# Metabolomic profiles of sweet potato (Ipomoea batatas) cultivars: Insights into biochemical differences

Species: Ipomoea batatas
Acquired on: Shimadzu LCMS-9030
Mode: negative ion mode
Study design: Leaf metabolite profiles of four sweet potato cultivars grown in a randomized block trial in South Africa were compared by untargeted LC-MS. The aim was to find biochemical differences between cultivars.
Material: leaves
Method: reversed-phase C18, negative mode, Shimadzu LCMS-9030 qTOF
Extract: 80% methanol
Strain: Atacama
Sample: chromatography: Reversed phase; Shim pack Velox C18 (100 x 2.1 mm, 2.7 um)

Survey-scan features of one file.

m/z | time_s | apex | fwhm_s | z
495.1513 | 244 | 1.6e3 | 5 | -
841.2011 | 244 | 1.3e3 | 2 | -
547.1961 | 244 | 1.3e3 | 5 | -
722.1489 | 244 | 1.1e3 | 3 | -
609.2217 | 244 | 1.1e3 | 4 | -
338.0726 | 244 | 2.6e3 | 4 | -
415.1987 | 244 | 2.3e3 | 4 | -
515.5957 | 244 | 1.8e3 | 1 | -
204.0086 | 244 | 1.7e3 | 6 | -
858.1977 | 244 | 1.1e3 | 7 | -
563.2152 | 244 | 1.1e3 | 4 | -
872.2114 | 244 | 1.0e3 | 6 | -
419.1930 | 244 | 4.4e3 | 9 | 1
661.1596 | 244 | 2.4e3 | 6 | 1
325.0727 | 244 | 2.1e3 | 5 | 1
493.0928 | 244 | 1.7e3 | 1 | -
847.2111 | 244 | 1.6e3 | 6 | -
753.1705 | 244 | 1.2e3 | 7 | -
739.1813 | 244 | 2.6e3 | 9 | 1
500.1007 | 244 | 1.5e3 | 4 | 2
700.1378 | 244 | 1.2e3 | 6 | -
731.1896 | 244 | 1.1e3 | 3 | -
625.1524 | 245 | 3.2e3 | 3 | -
871.2109 | 245 | 2.4e3 | 7 | -
635.2367 | 245 | 1.4e3 | 7 | -
477.2354 | 245 | 1.2e3 | 5 | -
445.1145 | 245 | 1.1e3 | 5 | -
705.1466 | 245 | 4.3e3 | 8 | -
805.2025 | 245 | 2.7e3 | 3 | 1
977.2693 | 245 | 2.1e3 | 4 | -
562.1288 | 245 | 1.4e3 | 5 | -
411.2029 | 245 | 1.3e3 | 5 | -
338.5747 | 245 | 1.0e3 | 4 | -
555.2082 | 245 | 1.0e3 | 4 | -
429.1703 | 245 | 1.0e3 | 4 | -
961.2467 | 245 | 4.4e3 | 4 | 1
557.1717 | 245 | 1.8e3 | 3 | -
807.2155 | 245 | 1.5e3 | 5 | -
445.2448 | 245 | 1.3e3 | 3 | -
967.2312 | 245 | 1.3e3 | 2 | -
959.2276 | 245 | 1.1e3 | 3 | -
923.2292 | 245 | 1.1e3 | 2 | -
637.1610 | 245 | 9.8e2 | 5 | -
779.3183 | 245 | 3.7e3 | 4 | 1
457.2086 | 245 | 3.1e3 | 5 | 1
799.2142 | 245 | 2.7e3 | 4 | -
289.0741 | 245 | 1.9e3 | 5 | -
399.0731 | 245 | 1.9e3 | 6 | -
845.3827 | 245 | 1.5e3 | 4 | 1
923.3586 | 245 | 1.5e3 | 4 | 1
927.2595 | 245 | 1.5e3 | 5 | 1
971.2311 | 245 | 1.4e3 | 4 | -
633.1610 | 245 | 1.2e3 | 8 | -
626.1554 | 245 | 1.0e3 | 2 | -
813.2298 | 245 | 3.1e3 | 5 | 1
541.0998 | 245 | 3.0e3 | 5 | 1
433.2450 | 245 | 2.2e3 | 5 | -
621.1870 | 245 | 1.8e3 | 5 | 1
567.1190 | 245 | 1.8e3 | 7 | -
976.2625 | 245 | 1.6e3 | 6 | -
735.1587 | 245 | 1.6e3 | 16 | -
949.2441 | 245 | 1.6e3 | 5 | 1
825.2736 | 245 | 1.5e3 | 3 | -
769.1994 | 245 | 1.4e3 | 3 | -
797.2335 | 245 | 1.2e3 | 3 | -
515.6153 | 245 | 1.1e3 | 3 | -
817.1955 | 245 | 1.1e3 | 3 | -
685.1720 | 246 | 2.0e3 | 7 | -
701.2114 | 246 | 1.6e3 | 2 | -
445.1519 | 246 | 1.2e3 | 5 | -
457.1150 | 246 | 1.2e3 | 5 | -
973.2443 | 246 | 1.2e3 | 3 | -
417.2140 | 246 | 4.2e3 | 5 | -
613.1973 | 246 | 2.9e3 | 6 | 1
509.1080 | 246 | 2.0e3 | 4 | -
507.1489 | 246 | 1.3e3 | 6 | -
267.4369 | 246 | 1.1e3 | 4 | -
915.2035 | 246 | 2.7e3 | 4 | -
845.2505 | 246 | 1.5e3 | 4 | -
800.2183 | 246 | 1.2e3 | 5 | -
907.2346 | 246 | 3.7e3 | 4 | 1
451.0603 | 246 | 3.2e3 | 4 | -
895.1429 | 246 | 2.2e3 | 5 | -
545.2038 | 246 | 2.0e3 | 6 | 1
800.2513 | 246 | 1.2e3 | 5 | -
665.3040 | 246 | 1.2e3 | 7 | -
493.1779 | 246 | 1.1e3 | 5 | -
865.1668 | 246 | 1.1e3 | 2 | -
685.0895 | 247 | 2.4e3 | 5 | -
270.0911 | 247 | 1.9e3 | 5 | -
443.0488 | 247 | 1.8e3 | 5 | 2
627.1784 | 247 | 1.3e3 | 1 | -
897.1381 | 247 | 1.2e3 | 2 | -
830.2632 | 247 | 9.9e2 | 4 | -
605.1827 | 247 | 3.6e3 | 6 | -
975.2590 | 247 | 3.3e3 | 6 | -
367.1405 | 247 | 3.0e3 | 5 | -
291.0913 | 247 | 2.8e3 | 4 | -
945.1121 | 247 | 1.3e3 | 5 | -
787.2870 | 247 | 1.2e3 | 4 | -
799.2464 | 247 | 3.1e3 | 4 | -
869.3468 | 247 | 2.7e3 | 3 | -
929.1662 | 247 | 2.6e3 | 4 | -
859.1062 | 247 | 2.4e3 | 5 | 1
395.4288 | 247 | 2.2e3 | 2 | -
830.1317 | 247 | 1.2e3 | 5 | 1
896.1468 | 247 | 1.1e3 | 4 | -
937.1195 | 247 | 1.1e3 | 4 | -
807.1513 | 247 | 1.0e3 | 2 | -
418.2170 | 247 | 1.0e3 | 5 | -
473.0970 | 247 | 1.8e3 | 5 | 2
364.9953 | 247 | 1.7e3 | 5 | -
396.3367 | 247 | 1.3e3 | 4 | -
511.0579 | 247 | 1.2e3 | 5 | -
492.0893 | 247 | 1.2e3 | 2 | -
769.2073 | 247 | 1.1e3 | 2 | -
865.2219 | 247 | 1.1e3 | 3 | -
875.2113 | 247 | 1.1e3 | 2 | -
412.0256 | 247 | 1.1e3 | 5 | -
912.2602 | 247 | 1.0e3 | 3 | -
766.2127 | 248 | 2.7e3 | 6 | -
493.1119 | 248 | 2.5e3 | 5 | -
757.1100 | 248 | 2.1e3 | 3 | 1
537.1658 | 248 | 2.0e3 | 3 | -
641.2496 | 248 | 1.4e3 | 10 | -
396.1934 | 248 | 9.9e2 | 6 | -
853.2252 | 248 | 3.6e3 | 4 | 1
829.1296 | 248 | 3.0e3 | 5 | -
329.0670 | 248 | 2.3e3 | 5 | -
396.4314 | 248 | 1.6e3 | 3 | -
916.2111 | 248 | 1.3e3 | 5 | -
315.9637 | 248 | 1.3e3 | 2 | -
396.2661 | 248 | 1.3e3 | 5 | -
396.4065 | 248 | 1.1e3 | 5 | -
606.1859 | 248 | 1.1e3 | 5 | -
870.3489 | 248 | 1.1e3 | 4 | -
395.3519 | 248 | 1.1e3 | 2 | -
396.4566 | 248 | 1.0e3 | 5 | -
973.3359 | 248 | 1.0e3 | 4 | -
711.0689 | 248 | 2.2e3 | 4 | 1
827.0230 | 248 | 1.9e3 | 4 | 1
627.1754 | 248 | 1.2e3 | 7 | -
496.1955 | 248 | 1.2e3 | 14 | -
395.5005 | 248 | 1.1e3 | 2 | -
396.2924 | 248 | 1.1e3 | 5 | -
941.1496 | 248 | 3.7e3 | 5 | 1
933.1193 | 248 | 2.2e3 | 7 | 1
300.0274 | 248 | 2.1e3 | 5 | -
488.1651 | 248 | 1.5e3 | 6 | -
625.0884 | 248 | 1.4e3 | 4 | -
177.0556 | 248 | 1.2e3 | 5 | -
396.3600 | 248 | 1.1e3 | 5 | -
408.0164 | 249 | 1.8e3 | 31 | -
765.0793 | 249 | 1.5e3 | 4 | 1
510.0671 | 249 | 1.1e3 | 5 | -
707.0728 | 249 | 9.9e2 | 4 | -
928.1675 | 249 | 4.1e3 | 4 | -
391.1982 | 249 | 1.9e3 | 5 | -
749.1056 | 249 | 1.9e3 | 6 | 1
593.2826 | 249 | 1.0e3 | 5 | -
643.0631 | 249 | 1.0e3 | 5 | -
611.1120 | 249 | 1.0e3 | 3 | -
416.9905 | 249 | 3.3e3 | 8 | 1
915.2616 | 249 | 1.8e3 | 5 | -
909.1243 | 249 | 1.2e3 | 5 | -
577.1277 | 249 | 1.2e3 | 3 | -
392.9926 | 249 | 1.1e3 | 6 | -
396.7029 | 249 | 1.0e3 | 3 | -
823.5576 | 249 | 1.7e3 | 4 | 1
573.0364 | 249 | 1.6e3 | 5 | -
855.2319 | 249 | 1.2e3 | 4 | -
462.9958 | 249 | 2.1e3 | 7 | -
959.1256 | 249 | 1.8e3 | 4 | 1
411.1666 | 249 | 1.4e3 | 5 | -
377.1825 | 249 | 1.4e3 | 7 | -
975.2304 | 249 | 1.3e3 | 4 | -
727.2509 | 249 | 1.3e3 | 8 | -
469.2206 | 249 | 1.1e3 | 12 | -
765.2662 | 250 | 2.1e3 | 4 | -
829.2614 | 250 | 1.9e3 | 5 | -
451.0668 | 250 | 1.3e3 | 4 | -
333.1082 | 250 | 1.2e3 | 6 | -
868.2007 | 250 | 1.1e3 | 3 | -
805.1980 | 250 | 1.0e3 | 3 | -
373.1876 | 250 | 3.4e3 | 5 | 1
395.3245 | 250 | 1.1e3 | 1 | -
383.1738 | 250 | 1.1e3 | 6 | -
519.1165 | 250 | 4.0e3 | 5 | -
681.2781 | 250 | 3.1e3 | 9 | -
369.1232 | 250 | 2.4e3 | 5 | -
459.1875 | 250 | 1.3e3 | 5 | -
563.1088 | 250 | 2.7e3 | 5 | -
763.1535 | 250 | 1.4e3 | 10 | 1
767.1880 | 250 | 1.3e3 | 6 | -
623.1434 | 251 | 1.7e3 | 6 | -
929.1612 | 251 | 1.2e3 | 1 | -
621.1475 | 251 | 1.1e3 | 7 | -
637.2873 | 251 | 9.9e2 | 7 | -
536.2552 | 251 | 9.8e2 | 3 | 2
905.1848 | 251 | 2.3e3 | 4 | 1
